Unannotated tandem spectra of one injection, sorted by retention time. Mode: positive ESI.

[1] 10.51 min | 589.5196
{195.0356, 73}
{201.0435, 26}
{219.0542, 11}
{310.9962, 13}
{329.0075, 40}
{369.3524, 129}
{371.0549, 266}
{395.0742, 66}
{565.5167, 197}
{589.5179, 999}

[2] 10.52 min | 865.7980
{59.0634, 72}
{239.2369, 41}
{265.2526, 32}
{549.4855, 51}
{551.5033, 541}
{577.5185, 999}
{605.5480, 32}
{865.7953, 550}

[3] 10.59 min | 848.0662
{369.3521, 999}
{577.5171, 252}
{625.5183, 42}
{673.5937, 51}
{690.6151, 131}

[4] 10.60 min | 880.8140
{577.5138, 146}
{578.5148, 110}
{579.5250, 175}
{580.5287, 109}
{581.5370, 102}
{605.5400, 94}
{606.5453, 128}
{607.5473, 90}
{859.7762, 298}
{880.8154, 999}

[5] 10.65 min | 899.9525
{575.5034, 183}
{577.5187, 151}
{589.5196, 182}
{591.5359, 999}
{593.5507, 237}
{602.5208, 58}
{603.5364, 606}
{605.5513, 68}
{617.5519, 299}
{890.8170, 238}

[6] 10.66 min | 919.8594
{601.5187, 134}
{602.5203, 271}
{603.5323, 112}
{604.5368, 163}
{617.5496, 239}
{618.5551, 458}
{619.5634, 171}
{620.5692, 294}
{907.7715, 104}
{917.8330, 999}

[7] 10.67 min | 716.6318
{369.3518, 392}
{651.5323, 999}
{716.6357, 138}

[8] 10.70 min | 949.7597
{619.5665, 114}
{625.5180, 26}
{923.8089, 41}
{935.8032, 43}
{940.8126, 806}
{949.7686, 999}

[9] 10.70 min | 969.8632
{59.0631, 55}
{884.7777, 47}
{940.8046, 124}
{949.7728, 528}
{969.8608, 999}

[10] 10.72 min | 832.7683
{537.5237, 266}
{561.5221, 999}
{575.5013, 198}
{591.5364, 865}
{832.7795, 118}

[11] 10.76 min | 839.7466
{369.3516, 461}
{537.5251, 678}
{561.5228, 660}
{575.5077, 295}
{589.5565, 999}
{666.6191, 83}
{817.7654, 88}
{834.6060, 391}
{834.7863, 406}
{839.7543, 688}

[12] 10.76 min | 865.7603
{561.5237, 248}
{563.5410, 553}
{575.5021, 134}
{587.5410, 536}
{589.5541, 117}
{601.5208, 68}
{839.7460, 98}
{843.7862, 154}
{860.7932, 828}
{865.7665, 999}

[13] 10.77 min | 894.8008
{59.0633, 225}
{563.5398, 216}
{587.5378, 146}
{592.5367, 95}
{603.5323, 131}
{605.5498, 160}
{609.5393, 94}
{611.5594, 188}
{860.7899, 312}
{865.7695, 999}

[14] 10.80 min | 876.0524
{369.3516, 208}
{551.5031, 61}
{575.5016, 54}
{576.5110, 127}
{577.5190, 42}
{578.5222, 94}
{579.5350, 999}
{601.5228, 41}
{602.5225, 115}
{692.6392, 61}

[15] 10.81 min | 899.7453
{537.5229, 51}
{589.5539, 135}
{599.5037, 67}
{600.5060, 109}
{601.5194, 108}
{602.5222, 150}
{613.5563, 67}
{869.7919, 76}
{883.7720, 368}
{886.7871, 999}

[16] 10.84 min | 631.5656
{603.5370, 412}
{607.5652, 999}
{631.5646, 979}

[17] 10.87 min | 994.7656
{909.7870, 349}
{935.8045, 585}
{971.8742, 999}
{977.8557, 30}
{994.7702, 386}

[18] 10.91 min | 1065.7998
{871.7756, 130}
{961.8224, 999}
{1065.8043, 150}

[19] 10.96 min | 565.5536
{57.0722, 10}
{71.0877, 10}
{195.0353, 110}
{268.9470, 11}
{310.9966, 19}
{329.0056, 52}
{371.0543, 324}
{563.7612, 10}
{565.5530, 999}

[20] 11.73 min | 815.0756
{427.0119, 253}
{445.0222, 381}
{603.0295, 999}
{621.0403, 952}
{797.0570, 763}
{815.0699, 540}

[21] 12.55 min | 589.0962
{201.0436, 264}
{219.0541, 213}
{395.0731, 999}
{589.1013, 119}

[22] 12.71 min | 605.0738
{217.0175, 999}
{411.0461, 853}
{429.0441, 47}
{587.0511, 84}
{605.0675, 145}

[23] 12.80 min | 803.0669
{217.0168, 37}
{377.0616, 44}
{393.0362, 999}
{609.0463, 360}
{803.0718, 518}

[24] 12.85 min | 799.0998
{217.0179, 584}
{393.0370, 30}
{411.0471, 999}
{587.0573, 91}
{605.0753, 324}
{781.0814, 31}
{799.1035, 152}

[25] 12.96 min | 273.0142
{59.0633, 150}
{116.9675, 124}
{152.8979, 61}
{170.9091, 95}
{188.9195, 54}
{212.9545, 55}
{215.1433, 26}
{255.0026, 141}
{256.2654, 30}
{273.0136, 999}

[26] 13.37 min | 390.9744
{149.0230, 999}
{195.0359, 995}
{196.0387, 624}
{197.0395, 806}
{214.9545, 194}
{232.9642, 205}
{324.8894, 182}
{348.9737, 153}
{373.0587, 400}
{390.9720, 623}

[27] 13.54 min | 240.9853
{98.9757, 999}
{140.0015, 521}
{158.0117, 75}
{158.9959, 182}
{159.0324, 175}
{177.0061, 121}
{177.0422, 98}
{180.9776, 88}
{181.0277, 89}
{200.0591, 129}

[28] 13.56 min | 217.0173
{98.9758, 47}
{155.0703, 16}
{157.0263, 24}
{158.0136, 23}
{173.0805, 15}
{174.9380, 15}
{174.9716, 19}
{190.9660, 11}
{192.9471, 14}
{217.0174, 999}

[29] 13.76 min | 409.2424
{59.0642, 341}
{101.1081, 321}
{195.0353, 755}
{250.9867, 421}
{309.0347, 249}
{326.1472, 256}
{342.0100, 246}
{351.2035, 399}
{384.9474, 244}
{390.9694, 999}

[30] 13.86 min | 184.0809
{82.9987, 390}
{101.0090, 999}
{101.1085, 302}
{111.0046, 552}
{119.0184, 240}
{124.0233, 395}
{142.0357, 262}
{143.0546, 465}
{161.0647, 665}
{184.0807, 319}

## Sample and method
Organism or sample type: Rattus norvegicus
Preparation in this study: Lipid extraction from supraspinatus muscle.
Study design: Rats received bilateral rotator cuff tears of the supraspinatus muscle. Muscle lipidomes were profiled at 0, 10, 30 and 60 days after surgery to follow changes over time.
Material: supraspinatus muscle
Time: 10 days after surgery
Setting: right shoulder
Health: rotator cuff tear
Study: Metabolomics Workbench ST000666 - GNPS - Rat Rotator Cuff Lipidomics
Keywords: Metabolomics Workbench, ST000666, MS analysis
